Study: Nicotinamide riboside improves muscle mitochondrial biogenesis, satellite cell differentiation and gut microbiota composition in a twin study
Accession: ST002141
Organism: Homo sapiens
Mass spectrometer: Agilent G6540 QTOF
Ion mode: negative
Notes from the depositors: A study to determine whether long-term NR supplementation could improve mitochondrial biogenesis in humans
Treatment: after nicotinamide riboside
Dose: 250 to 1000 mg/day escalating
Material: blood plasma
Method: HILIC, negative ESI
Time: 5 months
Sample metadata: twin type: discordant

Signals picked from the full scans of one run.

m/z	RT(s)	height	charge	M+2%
458.994	617	7.8e2	-	-
522.996	617	8.1e2	-	-
408.996	618	8.8e2	-	-
256.986	618	8.2e2	-	-
314.989	619	9.1e2	-	-
713.003	619	8.3e2	-	-
376.988	619	9.1e2	-	-
350.990	619	8.7e2	-	-
566.998	619	7.8e2	-	-
510.999	620	8.4e2	-	-
446.992	620	7.7e2	-	-
601.000	620	9.0e2	-	-
468.994	620	8.1e2	-	-
547.001	620	8.1e2	-	-
218.989	620	7.8e2	-	-
691.005	620	7.7e2	-	-
391.001	621	8.8e2	-	-
477.002	621	8.8e2	-	-
554.997	621	7.9e2	-	-
420.994	622	7.8e2	-	-
482.992	622	8.5e2	-	-
247.001	622	8.3e2	-	-
334.994	623	8.9e2	-	-
318.989	623	8.4e2	-	-
500.996	623	7.7e2	-	-
102.976	624	1.1e3	-	-
454.997	624	9.7e2	-	-
268.987	625	9.0e2	-	-
432.993	625	8.3e2	-	-
394.977	625	8.0e2	-	-
460.988	625	7.7e2	-	-
230.987	625	9.0e2	-	-
572.994	625	7.9e2	-	-
356.993	626	7.9e2	-	-
180.974	626	7.7e2	-	-
596.999	627	8.6e2	-	-
536.997	627	8.1e2	-	-
504.999	628	9.6e2	-	-
341.004	628	9.6e2	-	-
400.996	628	9.3e2	-	-
434.993	628	9.0e2	-	-
490.994	628	8.9e2	-	-
154.974	628	8.3e2	-	-
620.997	629	8.0e2	-	-
586.999	629	7.9e2	-	-
296.999	630	9.9e2	-	-
426.987	631	8.5e2	-	-
486.995	632	8.6e2	-	-
455.002	632	7.8e2	-	-
392.987	632	7.7e2	-	-
484.996	633	8.0e2	-	-
713.002	633	7.7e2	-	-
226.993	634	1.0e3	-	-
550.998	634	7.7e2	-	-
745.001	634	9.1e2	-	-
540.995	636	7.9e2	-	-
492.994	636	8.0e2	-	-
400.988	637	8.4e2	-	-
602.997	637	8.3e2	-	-
336.993	637	7.9e2	-	-
256.985	638	1.1e3	-	-
326.993	638	9.4e2	-	-
683.005	638	7.9e2	-	-
472.996	639	8.7e2	-	-
496.994	639	8.0e2	-	-
368.987	639	7.8e2	-	-
390.999	639	7.8e2	-	-
524.993	640	7.9e2	-	-
464.997	640	7.7e2	-	-
318.986	641	1.1e3	-	-
380.998	641	8.2e2	-	-
286.978	644	8.5e2	-	-
444.989	644	7.9e2	-	-
480.994	644	7.8e2	-	-
350.991	646	9.1e2	-	-
368.995	647	8.3e2	-	-
540.989	647	8.0e2	-	-
464.993	648	1.0e3	-	-
576.999	648	9.2e2	-	-
354.994	648	7.8e2	-	-
473.003	649	8.8e2	-	-
506.993	649	8.4e2	-	-
694.997	649	7.9e2	-	-
550.999	650	8.6e2	-	-
598.992	650	8.5e2	-	-
482.989	650	8.0e2	-	-
370.997	650	7.9e2	-	-
388.990	650	7.8e2	-	-
558.989	650	7.7e2	-	-
529.005	651	9.1e2	-	-
298.998	651	7.9e2	-	-
547.000	652	9.1e2	-	-
601.009	652	9.0e2	-	-
396.994	652	8.5e2	-	-
526.998	652	8.3e2	-	-
564.996	653	1.0e3	-	-
701.006	653	9.2e2	-	-
452.994	653	9.0e2	-	-
561.003	653	1.1e3	-	-
426.993	653	9.1e2	-	-
632.991	653	9.0e2	-	-
448.991	653	8.8e2	-	-
316.988	653	8.0e2	-	-
509.001	653	7.9e2	-	-
669.007	654	9.8e2	-	-
446.994	654	8.7e2	-	-
468.996	654	8.5e2	-	-
682.995	654	8.3e2	-	-
521.000	654	8.3e2	-	-
378.998	655	9.5e2	-	-
348.995	655	8.9e2	-	-
727.008	655	7.7e2	-	-
473.002	655	9.9e2	-	-
616.992	655	8.7e2	-	-
667.007	655	8.4e2	-	-
479.000	655	8.3e2	-	-
496.993	655	7.9e2	-	-
621.005	655	7.7e2	-	-
556.989	655	7.7e2	-	-
827.011	655	7.7e2	-	-
422.996	656	1.1e3	-	-
420.998	656	1.1e3	-	-
496.999	656	1.1e3	-	-
450.994	656	9.4e2	-	-
500.998	656	9.2e2	-	-
668.997	656	9.0e2	-	-
581.004	656	7.7e2	-	-
374.995	656	1.1e3	-	-
368.989	656	9.4e2	-	-
746.998	656	9.3e2	-	-
753.014	656	9.2e2	-	-
354.991	656	8.1e2	-	-
394.988	657	1.2e3	-	-
332.996	657	1.1e3	-	-
426.986	657	1.1e3	-	-
594.994	657	1.0e3	-	-
292.989	657	9.4e2	-	-
528.991	657	9.3e2	-	-
635.000	657	8.4e2	-	-
755.007	657	8.4e2	-	-
192.990	657	8.1e2	-	-
945.002	657	8.0e2	-	-
609.002	657	7.9e2	-	-
340.997	657	7.9e2	-	-
815.005	657	7.7e2	-	-
769.008	657	7.7e2	-	-
424.992	658	9.7e2	-	-
772.996	658	9.5e2	-	-
532.996	658	8.9e2	-	-
659.000	658	8.8e2	-	-
412.993	658	8.8e2	-	-
293.175	658	8.0e2	-	-
618.996	658	8.0e2	-	-
236.980	658	7.9e2	-	-
531.002	658	1.2e3	-	-
452.992	658	1.2e3	-	-
639.002	658	1.0e3	-	-
368.996	658	9.8e2	-	-
602.998	658	9.5e2	-	-
252.990	658	9.5e2	-	-
653.002	658	9.5e2	-	-
913.017	658	8.9e2	-	-
641.000	658	8.7e2	-	-
672.996	658	7.8e2	-	-
346.996	659	1.2e3	-	-
438.996	659	1.1e3	-	-
567.001	659	1.0e3	-	-
436.993	659	9.6e2	-	-
382.996	659	9.1e2	-	-
615.004	659	9.1e2	-	-
711.000	659	9.0e2	-	-
494.992	659	8.8e2	-	-
460.990	659	8.6e2	-	-
775.004	659	8.3e2	-	-
493.002	659	7.9e2	-	-
234.984	659	7.8e2	-	-
318.984	659	1.2e3	-	-
518.996	659	1.2e3	-	-
418.994	659	1.1e3	-	-
306.996	659	1.1e3	-	-
430.994	659	1.0e3	-	-
788.994	659	8.0e2	-	-
632.998	660	1.1e3	-	-
526.989	660	9.2e2	-	-
677.004	660	8.9e2	-	-
874.998	660	8.6e2	-	-
655.001	660	8.3e2	-	-
364.989	660	8.2e2	-	-
428.996	661	1.2e3	-	-
376.991	661	1.2e3	-	-
338.996	661	1.2e3	-	-
571.006	661	1.2e3	-	-
566.994	661	1.1e3	-	-
584.999	661	1.1e3	-	-
362.997	661	1.0e3	-	-
712.999	661	1.0e3	-	-
262.994	661	1.0e3	-	-
729.000	661	7.9e2	-	-
905.013	661	7.7e2	-	-
372.996	661	1.2e3	-	-
416.998	661	1.2e3	-	-
636.998	661	1.1e3	-	-
777.008	661	1.0e3	-	-
510.998	661	1.0e3	-	-
617.003	661	9.9e2	-	-
539.000	661	8.4e2	-	-
334.986	661	8.0e2	-	-
246.999	661	7.9e2	-	-
529.000	662	9.7e2	-	-
644.992	662	8.2e2	-	-
328.991	662	8.1e2	-	-
404.998	663	1.2e3	-	-
250.995	663	1.1e3	-	-
346.992	663	9.7e2	-	-
627.002	663	9.4e2	-	-
316.990	663	8.7e2	-	-
526.998	663	8.6e2	-	-
354.991	663	8.1e2	-	-
893.010	663	8.1e2	-	-
604.997	663	1.1e3	-	-
628.999	663	1.0e3	-	-
569.003	663	9.8e2	-	-
807.004	663	9.5e2	-	-
624.997	663	9.4e2	-	-
652.998	663	9.0e2	-	-
685.005	663	8.4e2	-	-
805.008	663	8.3e2	-	-
298.995	663	8.1e2	-	-
467.000	664	1.1e3	-	-
825.006	664	1.0e3	-	-
288.994	664	9.3e2	-	-
823.002	664	8.8e2	-	-
348.993	664	8.1e2	-	-
813.005	664	8.0e2	-	-
768.996	664	7.8e2	-	-
584.997	664	1.2e3	-	-
530.995	664	1.2e3	-	-
454.991	664	1.0e3	-	-
620.995	664	1.0e3	-	-
594.986	664	9.5e2	-	-
515.003	664	8.6e2	-	-
699.006	664	8.3e2	-	-
937.013	664	7.8e2	-	-
468.994	665	1.2e3	-	-
430.988	665	1.1e3	-	-
498.995	665	1.1e3	-	-
524.995	665	1.1e3	-	-
342.990	665	1.0e3	-	-
537.000	665	9.9e2	-	-
404.990	665	9.6e2	-	-
362.993	665	9.4e2	-	-
502.994	665	9.3e2	-	-
380.988	665	8.9e2	-	-
665.005	665	8.8e2	-	-
622.997	666	1.2e3	-	-
554.998	666	1.2e3	-	-
611.000	666	1.2e3	-	-
598.999	666	1.1e3	-	-
434.994	666	1.0e3	-	-
560.995	666	1.0e3	-	-
580.994	666	1.0e3	-	-
478.996	666	9.9e2	-	-
799.001	666	9.8e2	-	-
709.000	666	9.5e2	-	-
647.001	666	9.1e2	-	-
719.000	666	8.6e2	-	-
320.998	666	8.4e2	-	-
366.997	666	1.1e3	-	-
274.990	666	1.0e3	-	-
284.997	666	1.0e3	-	-
672.996	666	9.7e2	-	-
360.993	666	9.7e2	-	-
917.007	666	9.0e2	-	-
282.985	666	8.4e2	-	-
758.996	666	8.1e2	-	-
849.004	666	8.0e2	-	-
716.999	667	1.1e3	-	-
606.998	667	1.1e3	-	-
739.002	667	1.1e3	-	-
589.000	667	1.1e3	-	-
520.993	667	9.9e2	-	-
670.999	667	9.4e2	-	-
278.988	667	8.5e2	-	-
119.036	667	8.4e2	-	-
428.993	667	1.1e3	-	-
558.998	667	1.1e3	-	-
687.004	667	1.1e3	-	-
542.996	667	1.0e3	-	-
577.006	667	1.0e3	-	-
354.996	667	9.6e2	-	-
726.999	667	9.4e2	-	-
378.996	667	9.3e2	-	-
496.993	667	9.2e2	-	-
741.002	668	1.2e3	-	-
424.994	668	1.1e3	-	-
676.997	668	1.1e3	-	-
430.995	669	1.2e3	-	-
448.997	669	1.2e3	-	-
486.998	669	1.1e3	-	-
552.998	669	1.1e3	-	-
797.005	669	1.0e3	-	-
811.007	669	8.0e2	-	-
975.019	669	7.8e2	-	-
316.986	669	1.1e3	-	-
521.000	669	1.1e3	-	-
550.999	669	1.1e3	-	-
414.998	669	1.1e3	-	-
742.999	669	1.0e3	-	-
601.002	669	1.0e3	-	-
692.999	669	9.6e2	-	-
302.991	669	9.0e2	-	-
873.003	669	8.9e2	-	-
773.009	669	8.8e2	-	-
366.989	669	8.7e2	-	-
832.999	669	8.1e2	-	-
993.008	669	8.0e2	-	-
849.013	669	8.0e2	-	-
1019.005	669	7.7e2	-	-
402.998	670	1.1e3	-	-
698.996	670	1.1e3	-	-
591.002	670	1.0e3	-	-
763.003	670	1.0e3	-	-
857.005	670	1.0e3	-	-
588.994	670	9.7e2	-	-
911.011	670	9.6e2	-	-
596.997	670	9.6e2	-	-
715.002	670	9.0e2	-	-
536.992	670	1.2e3	-	-
725.004	670	1.1e3	-	-
568.995	670	1.0e3	-	-
578.999	670	1.0e3	-	-
737.000	670	9.6e2	-	-
723.006	670	9.2e2	-	-
266.989	670	8.1e2	-	-
544.996	671	1.1e3	-	-
496.998	671	1.1e3	-	-
460.997	671	1.0e3	-	-
646.995	671	1.0e3	-	-
348.994	671	9.9e2	-	-
920.999	671	7.9e2	-	-
280.984	672	1.2e3	-	-
362.987	672	1.2e3	-	-
611.000	672	1.2e3	-	-
533.002	672	1.1e3	-	-
637.007	672	1.1e3	-	-
795.002	672	1.0e3	-	-
755.002	672	9.7e2	-	-
943.011	672	8.5e2	-	-
576.996	672	1.1e3	-	-
240.991	672	9.5e2	-	-
412.988	672	9.4e2	-	-
844.999	672	9.0e2	-	-
859.004	672	7.9e2	-	-
757.004	673	1.1e3	-	-
699.005	673	1.1e3	-	-
446.997	673	1.0e3	-	-
711.012	673	1.0e3	-	-
316.992	673	9.5e2	-	-
720.999	673	8.7e2	-	-
472.999	674	1.1e3	-	-
702.998	674	9.8e2	-	-
1077.013	674	7.9e2	-	-
721.006	674	1.2e3	-	-
538.995	674	1.2e3	-	-
691.001	674	1.1e3	-	-
717.006	674	1.1e3	-	-
729.000	674	1.1e3	-	-
371.001	674	1.0e3	-	-
638.999	674	9.8e2	-	-
569.002	674	9.3e2	-	-
855.005	674	8.7e2	-	-
909.009	674	8.4e2	-	-
573.003	675	1.2e3	-	-
516.994	675	1.1e3	-	-
666.999	675	1.1e3	-	-
530.998	675	1.1e3	-	-
627.004	675	1.0e3	-	-
412.996	675	1.0e3	-	-
461.000	675	1.0e3	-	-
669.002	675	9.9e2	-	-
801.004	675	9.8e2	-	-
809.007	675	9.5e2	-	-
901.004	675	8.9e2	-	-
379.000	675	1.1e3	-	-
434.995	675	1.1e3	-	-
594.988	675	1.1e3	-	-
519.004	675	1.1e3	-	-
476.995	675	1.1e3	-	-
334.993	675	1.0e3	-	-
511.000	675	1.0e3	-	-
650.994	675	1.0e3	-	-
292.989	675	1.0e3	-	-
589.003	675	1.0e3	-	-
283.000	675	8.2e2	-	-
925.013	675	8.2e2	-	-
913.008	676	9.8e2	-	-
753.017	676	9.1e2	-	-
727.011	676	8.4e2	-	-
941.009	676	8.0e2	-	-
867.002	676	7.9e2	-	-
